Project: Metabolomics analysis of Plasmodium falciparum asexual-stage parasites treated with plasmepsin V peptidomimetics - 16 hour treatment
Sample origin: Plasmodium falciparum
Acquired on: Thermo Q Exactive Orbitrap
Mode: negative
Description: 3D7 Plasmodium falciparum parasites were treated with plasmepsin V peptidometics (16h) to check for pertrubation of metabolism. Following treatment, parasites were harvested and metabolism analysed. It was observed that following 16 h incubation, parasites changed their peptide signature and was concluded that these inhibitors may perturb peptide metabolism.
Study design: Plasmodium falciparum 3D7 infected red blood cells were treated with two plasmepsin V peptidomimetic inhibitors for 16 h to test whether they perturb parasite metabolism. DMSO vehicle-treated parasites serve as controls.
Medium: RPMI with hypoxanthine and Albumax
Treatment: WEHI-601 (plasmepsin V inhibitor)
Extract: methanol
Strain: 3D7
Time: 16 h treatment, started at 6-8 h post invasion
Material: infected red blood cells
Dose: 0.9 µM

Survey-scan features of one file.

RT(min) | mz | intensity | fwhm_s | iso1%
14.55 | 321.914 | 1.0e6 | 18 | 6
14.55 | 369.011 | 6.0e5 | 11 | 13
14.57 | 146.046 | 4.5e7 | 13 | 6
14.57 | 128.035 | 2.5e6 | 14 | 6
14.57 | 331.055 | 8.6e5 | 11 | 12
14.57 | 406.966 | 5.4e5 | 12 | 14
14.57 | 598.382 | 3.3e5 | 11 | 33
14.58 | 184.002 | 5.8e6 | 15 | 6
14.58 | 102.056 | 5.5e5 | 13 | -
14.60 | 239.968 | 1.1e6 | 17 | -
14.60 | 283.958 | 5.5e5 | 17 | 8
14.60 | 146.058 | 3.5e5 | 25 | -
14.63 | 739.499 | 5.4e5 | 240 | -
14.66 | 179.056 | 3.6e5 | 35 | -
14.66 | 330.071 | 2.9e5 | 11 | 13
14.74 | 451.329 | 3.9e6 | 207 | -
14.74 | 325.125 | 1.4e6 | 11 | 12
14.74 | 95.986 | 9.3e5 | 9 | -
14.74 | 597.398 | 3.8e5 | 16 | -
14.76 | 513.329 | 1.9e6 | 223 | -
14.76 | 127.051 | 9.1e5 | 15 | 5
14.79 | 145.062 | 2.4e7 | 15 | 6
14.79 | 282.974 | 7.4e5 | 14 | 8
14.79 | 320.930 | 7.3e5 | 14 | 7
14.79 | 329.087 | 4.5e5 | 12 | 11
14.79 | 420.886 | 3.2e5 | 16 | 14
14.80 | 183.018 | 3.4e6 | 15 | 5
14.80 | 245.018 | 1.4e6 | 15 | 7
14.80 | 452.332 | 1.2e6 | 185 | 16
14.80 | 238.984 | 8.3e5 | 14 | -
14.90 | 267.072 | 2.9e5 | 14 | 13
14.91 | 169.986 | 1.6e6 | 14 | 4
14.91 | 171.007 | 9.7e5 | 13 | 3
14.93 | 132.030 | 8.7e6 | 14 | 5
14.93 | 429.058 | 3.4e5 | 13 | 14
14.95 | 307.898 | 4.9e5 | 13 | -
14.98 | 225.953 | 5.4e5 | 14 | -
15.14 | 231.003 | 6.5e5 | 13 | 6
15.14 | 306.914 | 3.8e5 | 14 | -
15.14 | 268.958 | 2.9e5 | 15 | -
15.15 | 131.046 | 5.5e6 | 15 | -
15.15 | 169.002 | 1.1e6 | 15 | -
15.15 | 113.036 | 4.6e5 | 14 | 4
15.17 | 224.969 | 4.7e5 | 13 | 3
15.17 | 606.074 | 3.4e5 | 14 | 22
15.22 | 241.093 | 3.0e5 | 16 | -
15.23 | 426.022 | 1.3e6 | 17 | 12
15.27 | 261.038 | 1.1e6 | 14 | 7
15.30 | 259.022 | 1.7e6 | 13 | 7
15.35 | 95.986 | 1.2e6 | 7 | -
15.35 | 347.040 | 3.3e5 | 13 | 7
15.41 | 168.991 | 7.7e5 | 14 | 3
15.41 | 96.969 | 5.3e5 | 17 | -
15.41 | 206.947 | 3.3e5 | 17 | -
15.43 | 677.499 | 8.5e5 | 187 | -
15.47 | 574.686 | 3.4e5 | 53 | 40
15.49 | 430.739 | 5.0e5 | 50 | -
15.49 | 229.083 | 3.8e5 | 14 | 6
15.49 | 678.502 | 3.5e5 | 147 | -
15.49 | 237.865 | 3.1e5 | 53 | -
15.54 | 129.019 | 3.5e5 | 13 | -
15.55 | 147.030 | 2.5e6 | 14 | 6
15.57 | 95.986 | 1.5e6 | 13 | -
15.57 | 139.976 | 1.4e6 | 13 | 3
15.57 | 174.088 | 3.6e5 | 15 | -
15.59 | 104.035 | 1.6e6 | 8 | 4
15.59 | 200.903 | 6.3e5 | 60 | -
15.62 | 160.949 | 1.4e7 | 97 | -
15.62 | 154.916 | 5.8e6 | 51 | -
15.62 | 298.862 | 1.8e6 | 53 | 5
15.62 | 156.914 | 8.5e5 | 54 | -
15.62 | 172.926 | 6.6e5 | 55 | -
15.62 | 498.774 | 3.1e5 | 49 | -
15.63 | 104.035 | 1.8e6 | 8 | 3
15.63 | 118.958 | 1.4e6 | 92 | 1
15.63 | 374.773 | 1.1e6 | 52 | -
15.63 | 262.903 | 3.0e5 | 57 | -
15.65 | 198.905 | 4.3e6 | 73 | 3
15.65 | 336.818 | 3.0e6 | 52 | 5
15.65 | 292.828 | 1.4e6 | 51 | -
15.65 | 254.872 | 6.5e5 | 50 | -
15.65 | 512.684 | 4.2e5 | 55 | -
15.65 | 203.992 | 3.7e5 | 16 | -
15.65 | 360.862 | 3.4e5 | 42 | -
15.65 | 400.816 | 3.3e5 | 47 | -
15.67 | 116.960 | 1.7e7 | 98 | -
15.67 | 238.859 | 2.4e6 | 54 | -
15.67 | 636.688 | 4.9e5 | 52 | -
15.67 | 474.729 | 4.6e5 | 53 | 15
15.67 | 674.644 | 3.2e5 | 54 | -
15.68 | 300.859 | 3.9e5 | 53 | -
15.70 | 236.861 | 1.1e7 | 53 | -
15.70 | 436.774 | 1.6e6 | 54 | -
15.70 | 438.772 | 6.1e5 | 51 | -
15.70 | 294.826 | 4.5e5 | 50 | -
15.71 | 536.730 | 7.0e5 | 52 | 18
15.73 | 260.906 | 1.9e6 | 70 | -
15.73 | 216.916 | 1.8e6 | 62 | -
15.73 | 398.818 | 1.2e6 | 47 | 6
15.73 | 161.953 | 3.8e5 | 97 | -
15.75 | 376.771 | 4.5e5 | 50 | -
15.78 | 162.948 | 1.1e6 | 96 | -
15.78 | 95.986 | 1.1e6 | 5 | -
15.81 | 96.970 | 1.2e6 | 5 | -
15.87 | 96.970 | 4.1e6 | 4 | -
15.92 | 472.750 | 3.7e5 | 38 | -
15.94 | 372.794 | 9.5e5 | 24 | -
15.94 | 410.748 | 3.7e5 | 31 | -
15.94 | 374.793 | 2.9e5 | 20 | -
15.95 | 259.022 | 4.2e5 | 29 | 11
15.99 | 96.970 | 9.5e6 | 8 | -
15.99 | 196.926 | 3.8e6 | 15 | 2
15.99 | 272.838 | 3.2e6 | 19 | 2
15.99 | 232.902 | 2.5e6 | 11 | -
15.99 | 134.926 | 2.5e6 | 15 | -
15.99 | 252.848 | 1.5e6 | 13 | -
15.99 | 234.882 | 1.0e6 | 17 | -
15.99 | 192.890 | 5.9e5 | 18 | -
15.99 | 330.879 | 5.0e5 | 9 | -
15.99 | 368.835 | 4.8e5 | 10 | -
15.99 | 270.858 | 4.1e5 | 11 | -
15.99 | 406.791 | 3.9e5 | 11 | -
15.99 | 214.892 | 3.5e5 | 10 | -
15.99 | 310.812 | 3.1e5 | 13 | -
15.99 | 364.781 | 2.9e5 | 13 | -
16.00 | 190.892 | 4.3e6 | 16 | -
16.00 | 194.947 | 2.2e6 | 11 | -
16.00 | 308.814 | 1.3e6 | 13 | -
16.00 | 152.936 | 1.2e6 | 15 | -
16.00 | 176.936 | 9.4e5 | 11 | -
16.00 | 328.804 | 5.3e5 | 24 | -
16.00 | 408.770 | 4.8e5 | 14 | -
16.00 | 444.747 | 2.9e5 | 11 | -
16.02 | 225.161 | 3.4e6 | 395 | 13
16.05 | 94.981 | 3.4e5 | 145 | -
16.15 | 145.014 | 7.6e5 | 14 | 6
16.21 | 289.033 | 4.8e5 | 15 | 9
16.47 | 133.014 | 8.6e6 | 14 | 5
16.50 | 115.004 | 4.3e5 | 15 | 7
16.58 | 565.048 | 8.3e5 | 15 | 18
16.81 | 96.970 | 7.8e5 | 5 | -
16.91 | 96.970 | 7.3e5 | 15 | -
16.94 | 259.023 | 7.7e5 | 17 | 8
17.01 | 179.056 | 2.1e6 | 16 | 7
17.18 | 96.970 | 6.3e5 | 14 | -
17.31 | 514.328 | 9.4e5 | 98 | 28
17.31 | 487.306 | 5.3e5 | 80 | -
17.32 | 338.067 | 1.0e6 | 14 | 11
17.37 | 649.102 | 5.6e5 | 15 | 29
17.37 | 305.069 | 5.4e5 | 14 | 23
17.39 | 611.146 | 3.2e6 | 14 | 28
17.39 | 687.058 | 2.9e5 | 14 | 25
17.42 | 96.970 | 6.2e5 | 8 | -
17.51 | 184.986 | 1.1e6 | 20 | 4
17.54 | 96.970 | 6.3e5 | 5 | -
17.54 | 94.981 | 3.3e5 | 246 | -
17.56 | 220.887 | 3.2e5 | 82 | -
17.67 | 96.970 | 6.5e5 | 10 | -
17.81 | 96.970 | 6.4e5 | 12 | -
18.01 | 96.970 | 6.2e5 | 13 | -
18.14 | 96.960 | 4.7e5 | 8 | -
18.16 | 166.975 | 7.6e5 | 15 | 3
18.24 | 96.960 | 8.1e5 | 6 | -
18.24 | 96.970 | 5.7e5 | 16 | -
18.43 | 96.960 | 1.6e6 | 11 | -
18.44 | 290.968 | 5.9e5 | 14 | 7
18.48 | 96.970 | 4.8e5 | 12 | -
18.51 | 354.062 | 4.2e6 | 14 | 12
18.51 | 549.296 | 2.3e6 | 30 | 28
18.51 | 96.960 | 2.3e6 | 5 | -
18.51 | 88.988 | 4.7e5 | 17 | 3
18.51 | 775.468 | 3.5e5 | 31 | 44
18.59 | 194.937 | 4.7e5 | 30 | -
18.61 | 196.924 | 4.1e5 | 14 | -
18.63 | 194.928 | 4.5e6 | 14 | -
18.63 | 96.960 | 2.7e6 | 13 | -
18.63 | 134.916 | 3.0e5 | 49 | -
18.64 | 232.883 | 4.6e5 | 29 | -
18.66 | 216.909 | 8.3e5 | 20 | -
18.66 | 88.988 | 4.8e5 | 14 | -
18.68 | 118.942 | 4.1e5 | 58 | -
18.78 | 96.970 | 4.5e5 | 5 | -
18.83 | 149.009 | 4.8e5 | 162 | -
18.91 | 541.324 | 3.2e5 | 38 | 31
18.96 | 96.970 | 4.6e5 | 15 | -
19.01 | 191.020 | 3.5e5 | 22 | -
19.67 | 96.970 | 3.8e5 | 10 | -
19.72 | 514.328 | 6.4e5 | 128 | -
19.72 | 487.306 | 3.5e5 | 114 | -
19.89 | 96.960 | 3.1e5 | 108 | -
19.92 | 96.970 | 3.5e5 | 11 | -
20.00 | 96.970 | 3.6e5 | 6 | -
20.07 | 96.970 | 3.5e5 | 13 | -
20.31 | 338.989 | 3.0e5 | 111 | -
21.39 | 90.971 | 3.1e5 | 26 | -
21.56 | 90.971 | 3.0e5 | 6 | -
21.78 | 90.971 | 3.1e5 | 24 | -
21.95 | 318.858 | 4.2e5 | 13 | -
22.02 | 131.083 | 4.7e5 | 15 | 6
22.09 | 238.892 | 1.8e6 | 11 | 0
